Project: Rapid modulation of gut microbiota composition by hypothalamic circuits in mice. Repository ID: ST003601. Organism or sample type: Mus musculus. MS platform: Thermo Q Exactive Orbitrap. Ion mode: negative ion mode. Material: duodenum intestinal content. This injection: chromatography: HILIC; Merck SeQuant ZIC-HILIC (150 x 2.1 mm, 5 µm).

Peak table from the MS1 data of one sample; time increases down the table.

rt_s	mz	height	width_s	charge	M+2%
40	107.995	4.7e4	45	-	-
40	194.990	3.3e4	16	-	-
40	268.005	3.3e4	39	-	-
40	120.022	2.8e4	23	-	-
40	133.997	2.1e4	16	-	-
44	91.027	1.3e5	16	-	-
44	127.016	7.1e4	46	-	-
44	137.001	6.3e4	13	-	-
44	140.011	5.6e4	39	-	-
44	219.015	1.6e4	23	-	-
47	391.216	5.4e5	10	-	-
47	180.925	3.0e4	39	-	-
50	309.174	3.7e5	10	-	-
50	92.011	3.5e4	56	-	-
54	405.196	6.6e5	16	-	-
54	333.171	4.2e5	17	-	-
54	353.270	2.9e5	20	-	-
54	421.190	1.8e5	13	-	-
54	403.181	1.8e5	23	-	-
54	351.182	1.2e5	23	-	-
54	419.317	6.5e4	30	-	-
57	393.193	8.4e5	13	1	-
57	407.211	8.2e5	17	1	-
57	377.198	8.1e5	13	1	-
57	391.244	7.0e5	14	-	-
57	363.182	4.8e5	13	-	-
57	375.276	4.7e5	10	-	-
57	391.178	4.1e5	17	1	-
57	379.214	2.9e5	10	-	-
57	501.322	2.7e5	16	-	-
57	379.177	2.3e5	17	-	-
57	343.250	2.2e5	17	-	-
57	349.166	2.0e5	17	-	-
57	365.198	2.0e5	17	-	-
57	79.957	1.9e5	17	-	-
57	365.247	1.4e5	17	-	-
57	387.230	1.4e5	10	-	-
57	79.955	1.1e5	20	-	-
57	453.303	9.0e4	30	-	-
60	187.099	2.9e5	20	-	-
60	131.073	2.8e5	17	-	-
60	66.010	2.5e5	14	-	-
60	159.067	1.2e5	20	-	-
60	116.037	8.3e4	59	-	-
60	381.193	7.1e4	40	-	-
60	102.021	6.4e4	20	-	-
60	91.015	5.0e4	33	-	-
64	515.267	5.7e5	10	-	-
64	510.253	4.8e5	14	1	-
64	364.180	3.2e5	10	-	-
64	377.161	3.2e5	14	-	-
64	277.123	3.0e5	14	-	-
64	96.010	2.7e5	14	-	-
64	219.031	2.2e5	20	-	-
67	331.122	9.2e5	10	-	-
67	376.235	3.6e5	17	-	-
67	433.281	1.9e5	14	-	-
67	134.896	1.8e5	40	-	-
67	313.099	1.8e5	30	-	-
67	315.096	7.3e4	20	-	-
67	126.021	6.5e4	20	-	-
67	163.027	3.7e4	20	-	-
67	84.944	2.8e4	20	-	-
70	121.031	9.1e5	10	-	-
70	138.021	4.1e5	17	-	-
70	257.176	3.2e5	10	-	-
70	395.208	2.7e5	20	-	-
70	340.119	2.6e5	17	-	-
70	185.083	2.3e5	20	-	-
74	392.229	4.2e5	10	-	-
74	121.006	2.5e5	13	-	-
74	355.322	2.3e5	10	-	-
74	171.067	2.2e5	24	-	-
74	281.099	2.0e5	17	-	-
74	255.160	1.9e5	23	-	-
74	118.017	1.5e5	26	-	-
74	197.010	1.2e5	13	-	-
74	233.155	9.6e4	20	-	-
74	148.992	8.8e4	10	-	-
74	316.132	7.3e4	13	-	-
74	109.042	6.5e4	17	-	-
74	69.009	4.5e4	17	-	-
77	329.233	5.8e5	13	-	-
77	134.001	4.4e5	20	-	-
77	218.966	4.0e5	10	-	-
77	471.312	3.2e5	13	-	-
77	200.094	3.1e5	24	-	-
77	517.316	2.4e5	13	-	-
77	227.093	1.5e5	33	-	-
77	191.011	1.2e5	26	-	-
77	140.987	1.2e5	13	-	-
77	96.960	6.7e4	40	-	-
81	127.041	9.0e5	13	-	-
81	373.260	7.9e5	13	-	-
81	201.114	6.9e5	13	-	-
81	137.026	6.3e5	20	-	-
81	285.170	4.9e5	17	-	-
81	185.119	4.8e5	13	-	-
81	182.980	3.6e5	36	-	-
81	387.239	3.5e5	13	-	-
81	235.065	3.4e5	23	-	-
81	159.067	2.8e5	23	-	-
81	371.244	2.0e5	10	-	-
81	214.109	1.9e5	23	-	-
81	186.078	1.8e5	17	-	-
81	501.321	1.8e5	13	-	-
81	495.333	1.5e5	13	-	-
81	225.113	1.1e5	13	-	-
81	103.005	4.8e4	13	-	-
84	161.083	8.7e5	10	-	-
84	375.276	7.6e5	16	-	-
84	144.925	4.8e5	13	-	-
84	133.015	4.0e5	17	-	-
84	389.255	3.7e5	13	-	-
84	100.935	2.1e5	33	-	-
84	173.083	2.0e5	26	-	-
84	229.006	2.0e5	23	-	-
84	283.155	2.0e5	13	-	-
84	94.005	1.7e5	26	-	-
84	182.977	1.5e5	23	-	-
84	135.021	9.8e4	23	-	-
84	115.922	6.7e4	13	-	-
84	343.213	4.4e4	13	-	-
87	144.068	8.6e5	20	-	-
87	188.094	6.3e5	10	-	-
87	161.047	6.1e5	16	-	-
87	467.299	5.7e5	23	-	-
87	293.179	3.7e5	20	-	-
87	565.284	3.0e5	16	-	-
87	361.203	2.1e5	16	-	-
87	156.068	1.7e5	23	-	-
87	165.032	1.1e5	29	-	-
90	157.052	6.0e5	26	-	-
90	409.190	5.3e5	10	-	-
90	79.957	5.2e5	20	-	-
90	176.040	4.3e5	16	-	-
90	173.046	3.4e5	23	-	-
90	391.179	2.8e5	13	-	-
90	118.905	2.7e5	13	-	-
90	243.124	2.3e5	10	-	-
90	217.108	2.3e5	20	-	-
90	151.041	2.1e5	20	-	-
90	163.041	2.0e5	30	-	-
90	71.014	1.9e5	30	-	-
90	251.060	1.7e5	20	-	-
90	187.062	1.6e5	13	-	-
90	253.108	1.5e5	16	-	-
90	183.005	1.3e5	30	-	-
90	403.234	1.2e5	13	-	-
94	393.195	5.2e5	16	-	-
94	583.295	4.9e5	13	1	-
94	449.222	2.8e5	13	-	-
94	91.991	2.5e5	16	-	-
94	490.263	2.3e5	20	-	-
94	543.262	2.2e5	13	-	-
94	279.092	1.5e5	23	-	-
94	116.908	1.3e5	23	-	-
94	126.953	1.2e5	16	-	-
94	122.026	1.0e5	23	-	-
97	363.018	8.5e5	16	-	-
97	203.050	6.0e5	13	-	-
97	736.520	6.0e5	13	-	-
97	353.034	5.2e5	10	-	-
97	188.950	4.5e5	30	-	-
97	776.518	3.1e5	10	1	-
97	511.327	1.3e5	10	-	-
97	79.955	7.4e4	16	-	-
97	126.032	5.3e4	36	-	-
100	260.023	8.2e5	13	-	-
100	128.934	6.8e5	26	-	-
100	401.218	5.9e5	13	-	-
100	261.007	4.7e5	16	-	-
100	99.010	4.0e5	26	-	-
100	469.281	3.8e5	13	-	-
100	116.037	2.7e5	20	-	-
100	273.037	2.4e5	17	-	-
100	84.991	7.6e4	102	-	-
100	411.203	6.6e4	20	-	-
100	144.961	5.8e4	16	-	-
103	139.008	2.5e5	10	-	-
103	415.200	2.5e5	10	-	-
103	152.997	2.5e5	16	-	-
103	513.252	2.4e5	13	-	-
103	174.078	2.3e5	17	-	-
103	187.026	1.9e5	20	-	-
103	388.180	1.4e5	10	-	-
107	133.052	8.3e5	17	-	-
107	343.177	7.3e5	10	-	-
107	188.094	4.6e5	13	-	-
107	89.048	2.2e5	16	-	-
107	511.273	2.0e5	23	-	-
107	84.010	1.5e5	23	-	-
107	303.083	1.4e5	13	-	-
107	379.213	1.4e5	26	-	-
110	159.031	7.3e5	20	-	-
110	71.014	6.5e5	10	-	-
110	492.278	4.3e5	13	1	-
110	275.023	2.7e5	17	-	-
110	182.999	2.4e5	23	-	-
110	595.276	1.4e5	16	-	-
